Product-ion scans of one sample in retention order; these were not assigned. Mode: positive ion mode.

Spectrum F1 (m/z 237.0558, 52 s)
1) 115.005 (32)
2) 133.085 (20)
3) 171.105 (30)
4) 191.054 (39)
5) 199.947 (19)
6) 200.925 (45)
7) 207.047 (16)
8) 209.070 (56)
9) 214.930 (46)
10) 219.053 (100)

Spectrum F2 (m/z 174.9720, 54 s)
1) 115.033 (58)
2) 120.953 (36)
3) 125.004 (45)
4) 135.942 (35)
5) 138.964 (87)
6) 148.046 (50)
7) 156.099 (40)
8) 156.976 (45)
9) 158.002 (100)
10) 158.968 (42)

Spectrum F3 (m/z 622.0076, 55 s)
1) 227.921 (61)
2) 329.960 (100)
3) 428.842 (38)
4) 429.348 (48)
5) 456.013 (42)
6) 477.978 (85)
7) 511.352 (45)
8) 540.006 (80)
9) 561.863 (40)
10) 563.791 (43)

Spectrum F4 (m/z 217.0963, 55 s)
1) 130.086 (24)
2) 157.084 (100)
3) 157.106 (23)
4) 174.968 (33)
5) 189.010 (6)
6) 197.984 (22)
7) 198.959 (25)
8) 201.123 (28)
9) 205.029 (36)

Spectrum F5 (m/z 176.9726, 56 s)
1) 139.969 (54)
2) 141.095 (26)
3) 141.965 (28)
4) 156.824 (8)
5) 157.994 (34)
6) 158.956 (30)
7) 159.969 (100)

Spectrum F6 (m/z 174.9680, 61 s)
1) 125.003 (26)
2) 129.020 (84)
3) 138.964 (55)
4) 147.022 (100)
5) 148.020 (58)
6) 157.997 (85)
7) 159.064 (38)

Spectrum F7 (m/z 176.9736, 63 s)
1) 113.961 (70)
2) 141.969 (67)
3) 148.974 (52)
4) 155.018 (15)
5) 157.999 (53)
6) 158.969 (15)
7) 159.071 (34)
8) 159.964 (87)
9) 166.115 (100)
10) 167.052 (46)

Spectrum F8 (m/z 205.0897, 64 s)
1) 146.059 (14)
2) 147.055 (3)
3) 159.090 (9)
4) 160.087 (2)
5) 166.031 (2)
6) 181.953 (2)
7) 186.967 (3)
8) 188.069 (100)
9) 189.075 (17)

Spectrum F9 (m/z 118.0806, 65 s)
1) 102.042 (100)

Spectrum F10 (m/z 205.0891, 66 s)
1) 132.081 (3)
2) 146.060 (6)
3) 170.057 (3)
4) 188.070 (100)
5) 188.101 (3)
6) 189.073 (12)

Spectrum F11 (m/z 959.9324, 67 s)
1) 188.071 (100)
2) 301.994 (20)
3) 449.537 (20)
4) 473.160 (20)
5) 549.835 (20)
6) 669.686 (27)
7) 739.575 (20)
8) 762.749 (47)
9) 766.745 (34)
10) 807.278 (80)

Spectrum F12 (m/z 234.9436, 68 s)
1) 206.028 (89)
2) 216.986 (82)
3) 217.053 (100)
4) 219.169 (73)

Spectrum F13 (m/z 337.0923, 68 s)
1) 97.099 (55)
2) 223.957 (100)
3) 260.898 (20)
4) 286.860 (23)
5) 291.887 (93)
6) 292.898 (42)
7) 329.919 (18)
8) 335.137 (72)

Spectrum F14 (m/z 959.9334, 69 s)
1) 171.062 (84)
2) 594.761 (76)
3) 788.727 (81)
4) 828.775 (67)
5) 836.969 (100)
6) 861.420 (73)
7) 870.132 (74)
8) 895.171 (73)
9) 919.035 (93)
10) 941.991 (85)

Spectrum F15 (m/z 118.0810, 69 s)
1) 99.004 (25)
2) 118.085 (100)

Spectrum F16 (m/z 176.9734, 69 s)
1) 131.086 (10)
2) 157.960 (61)
3) 157.998 (95)
4) 158.970 (100)
5) 174.969 (59)

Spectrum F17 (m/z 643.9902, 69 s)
1) 239.015 (25)
2) 361.695 (25)
3) 399.954 (71)
4) 413.754 (25)
5) 470.886 (25)
6) 535.770 (66)
7) 571.370 (85)
8) 576.872 (100)
9) 577.778 (90)
10) 641.442 (55)

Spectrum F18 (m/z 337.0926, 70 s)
1) 179.931 (32)
2) 216.941 (86)
3) 245.113 (35)
4) 292.906 (57)
5) 292.968 (73)
6) 313.068 (100)
7) 318.865 (56)
8) 332.023 (50)
9) 335.108 (60)
10) 335.187 (69)

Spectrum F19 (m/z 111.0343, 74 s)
1) 74.981 (39)
2) 88.022 (100)
3) 91.023 (55)
4) 99.013 (50)
5) 100.030 (78)
6) 100.123 (4)

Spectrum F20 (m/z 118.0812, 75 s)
1) 96.025 (32)
2) 118.085 (100)

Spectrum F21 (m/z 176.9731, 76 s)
1) 136.104 (29)
2) 143.102 (5)
3) 157.963 (33)
4) 158.003 (100)
5) 159.966 (52)
6) 160.965 (29)

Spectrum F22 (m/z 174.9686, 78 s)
1) 106.993 (100)
2) 156.960 (50)

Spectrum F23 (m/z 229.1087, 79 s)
1) 92.028 (12)
2) 105.034 (44)
3) 116.069 (100)
4) 136.073 (55)
5) 143.015 (66)
6) 183.115 (95)
7) 190.130 (89)
8) 206.981 (50)
9) 209.950 (39)

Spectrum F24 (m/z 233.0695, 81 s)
1) 95.988 (18)
2) 108.956 (54)
3) 198.957 (75)
4) 213.922 (74)
5) 225.065 (100)

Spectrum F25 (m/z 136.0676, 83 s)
1) 92.066 (23)
2) 116.966 (100)

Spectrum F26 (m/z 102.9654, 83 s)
1) 84.957 (100)
2) 88.022 (48)
3) 90.515 (39)
4) 97.028 (39)

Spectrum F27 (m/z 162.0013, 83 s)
1) 84.958 (44)
2) 102.967 (34)
3) 105.031 (25)
4) 120.978 (28)
5) 125.097 (23)
6) 125.982 (18)
7) 138.988 (14)
8) 143.995 (100)
9) 150.063 (11)

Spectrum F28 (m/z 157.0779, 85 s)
1) 102.048 (9)
2) 102.978 (22)
3) 115.972 (46)
4) 133.980 (100)
5) 138.978 (25)

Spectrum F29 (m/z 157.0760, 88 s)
1) 95.082 (100)
2) 125.000 (99)

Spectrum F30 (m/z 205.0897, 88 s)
1) 106.967 (23)
2) 132.047 (6)
3) 146.057 (18)
4) 159.103 (12)
5) 163.152 (5)
6) 170.956 (14)
7) 180.013 (23)
8) 185.977 (24)
9) 188.069 (100)
10) 189.170 (24)

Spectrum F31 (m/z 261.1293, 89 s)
1) 105.055 (63)
2) 136.880 (15)
3) 198.105 (80)
4) 199.064 (88)
5) 204.063 (89)
6) 217.070 (51)
7) 218.072 (50)
8) 218.903 (100)
9) 219.058 (74)
10) 243.916 (16)

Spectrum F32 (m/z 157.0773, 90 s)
1) 124.974 (23)
2) 134.939 (13)
3) 141.095 (19)
4) 154.060 (12)
5) 157.081 (100)

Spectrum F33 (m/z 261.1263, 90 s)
1) 132.104 (100)
2) 216.052 (50)
3) 225.918 (77)
4) 239.950 (67)
5) 245.078 (68)

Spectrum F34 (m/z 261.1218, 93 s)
1) 163.143 (4)
2) 198.114 (16)
3) 216.049 (17)
4) 225.021 (10)
5) 243.144 (14)
6) 251.300 (4)
7) 261.126 (100)

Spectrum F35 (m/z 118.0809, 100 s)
1) 78.493 (23)
2) 100.026 (100)

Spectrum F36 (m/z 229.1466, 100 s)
1) 149.062 (39)
2) 165.013 (13)
3) 191.016 (53)
4) 211.924 (52)
5) 211.981 (100)

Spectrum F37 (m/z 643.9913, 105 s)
1) 408.773 (70)
2) 437.021 (74)
3) 438.822 (62)
4) 511.188 (62)
5) 512.077 (77)
6) 515.774 (100)
7) 525.444 (57)
8) 539.725 (66)
9) 540.000 (67)
10) 569.837 (84)

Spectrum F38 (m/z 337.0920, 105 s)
1) 131.005 (41)
2) 170.059 (53)
3) 225.071 (55)
4) 242.949 (50)
5) 246.137 (47)
6) 292.123 (62)
7) 294.947 (100)
8) 305.093 (76)
9) 319.083 (32)

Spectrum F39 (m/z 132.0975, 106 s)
1) 85.980 (5)
2) 86.093 (62)
3) 111.039 (31)
4) 113.961 (16)
5) 132.100 (100)

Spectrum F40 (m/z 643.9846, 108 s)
1) 199.075 (100)
2) 235.111 (66)
3) 459.907 (82)
4) 472.818 (76)
5) 504.829 (87)
6) 507.817 (50)
7) 539.916 (95)
8) 544.708 (75)
9) 577.106 (85)
10) 624.009 (56)

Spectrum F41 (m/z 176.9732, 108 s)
1) 106.996 (69)
2) 113.946 (67)
3) 115.968 (86)
4) 116.976 (35)
5) 137.051 (54)
6) 153.953 (42)
7) 157.965 (57)
8) 158.972 (100)

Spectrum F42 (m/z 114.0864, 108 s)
1) 78.008 (2)
2) 87.042 (12)
3) 95.083 (9)
4) 114.090 (100)

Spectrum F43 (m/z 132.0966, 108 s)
1) 86.091 (100)
2) 97.028 (36)
3) 113.961 (5)
4) 132.098 (98)

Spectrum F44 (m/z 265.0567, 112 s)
1) 182.898 (100)
2) 185.106 (75)
3) 205.156 (81)
4) 244.019 (95)
5) 248.940 (82)
6) 263.140 (90)
7) 265.060 (85)

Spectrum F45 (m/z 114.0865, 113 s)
1) 94.937 (100)
2) 97.011 (100)

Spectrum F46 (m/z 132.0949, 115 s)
1) 86.096 (83)
2) 132.099 (100)

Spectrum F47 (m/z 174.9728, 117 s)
1) 138.948 (49)
2) 156.945 (46)
3) 156.973 (55)
4) 157.968 (34)
5) 158.969 (53)
6) 174.969 (100)

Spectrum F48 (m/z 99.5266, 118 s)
1) 88.020 (33)
2) 97.027 (100)

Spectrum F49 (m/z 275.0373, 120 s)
1) 128.953 (15)
2) 152.040 (100)
3) 194.081 (56)
4) 226.072 (44)
5) 230.931 (29)
6) 234.912 (96)
7) 248.018 (68)
8) 256.117 (77)
9) 258.243 (18)
10) 273.169 (66)

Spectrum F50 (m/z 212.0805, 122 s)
1) 125.982 (46)
2) 133.981 (60)
3) 149.060 (65)
4) 151.039 (100)
5) 170.961 (62)
6) 172.095 (50)
7) 187.029 (63)
8) 188.974 (56)
9) 195.120 (52)
10) 210.064 (43)

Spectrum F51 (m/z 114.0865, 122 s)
1) 92.522 (13)
2) 96.394 (2)
3) 102.618 (4)
4) 114.090 (100)

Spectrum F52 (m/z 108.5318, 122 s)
1) 98.513 (100)

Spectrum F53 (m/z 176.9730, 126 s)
1) 81.054 (5)
2) 116.975 (21)
3) 136.071 (31)
4) 157.999 (30)
5) 158.088 (48)
6) 158.954 (15)
7) 159.968 (100)
8) 176.976 (36)

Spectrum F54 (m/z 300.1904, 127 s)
1) 133.084 (8)
2) 158.998 (10)
3) 185.077 (7)
4) 197.129 (7)
5) 239.147 (13)
6) 239.244 (7)
7) 261.031 (7)
8) 283.175 (100)
9) 284.181 (15)
10) 289.921 (11)

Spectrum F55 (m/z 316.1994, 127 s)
1) 102.093 (100)
2) 109.995 (12)
3) 133.043 (44)
4) 139.058 (42)
5) 199.140 (45)
6) 216.121 (33)
7) 263.103 (46)
8) 275.027 (69)
9) 276.902 (28)
10) 288.156 (54)

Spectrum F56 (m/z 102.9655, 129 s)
1) 79.016 (10)
2) 84.958 (27)
3) 85.958 (15)
4) 97.026 (100)

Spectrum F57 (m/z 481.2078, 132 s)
1) 167.080 (34)
2) 178.062 (58)
3) 197.079 (50)
4) 209.076 (33)
5) 227.096 (100)
6) 247.057 (40)
7) 263.092 (54)
8) 355.160 (33)
9) 462.836 (45)
10) 477.536 (40)

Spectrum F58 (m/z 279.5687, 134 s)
1) 125.000 (41)
2) 185.080 (62)
3) 185.899 (39)
4) 220.067 (40)
5) 232.055 (43)
6) 257.031 (53)
7) 259.068 (58)
8) 268.071 (100)
9) 273.029 (34)
10) 277.078 (60)

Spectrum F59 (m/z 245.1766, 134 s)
1) 86.095 (100)
2) 86.119 (12)
3) 133.106 (10)
4) 151.023 (21)
5) 153.093 (14)
6) 189.986 (16)
7) 197.146 (14)
8) 204.026 (9)
9) 226.947 (11)
10) 240.232 (8)

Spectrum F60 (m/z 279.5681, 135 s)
1) 122.972 (24)
2) 169.062 (24)
3) 171.003 (33)
4) 185.082 (90)
5) 215.889 (31)
6) 225.901 (26)
7) 253.033 (27)
8) 259.062 (36)
9) 268.072 (100)
10) 277.071 (31)

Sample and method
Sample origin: Homo sapiens
MS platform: maXis
Preparation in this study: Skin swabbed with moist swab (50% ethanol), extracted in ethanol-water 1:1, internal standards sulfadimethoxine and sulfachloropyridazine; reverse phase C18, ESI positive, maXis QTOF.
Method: C18 reverse phase, ESI positive, maXis
Clinical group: healthy
Material: facial skin swab
Extract: ethanol-water 1:1
Project: Shiseido skin samples
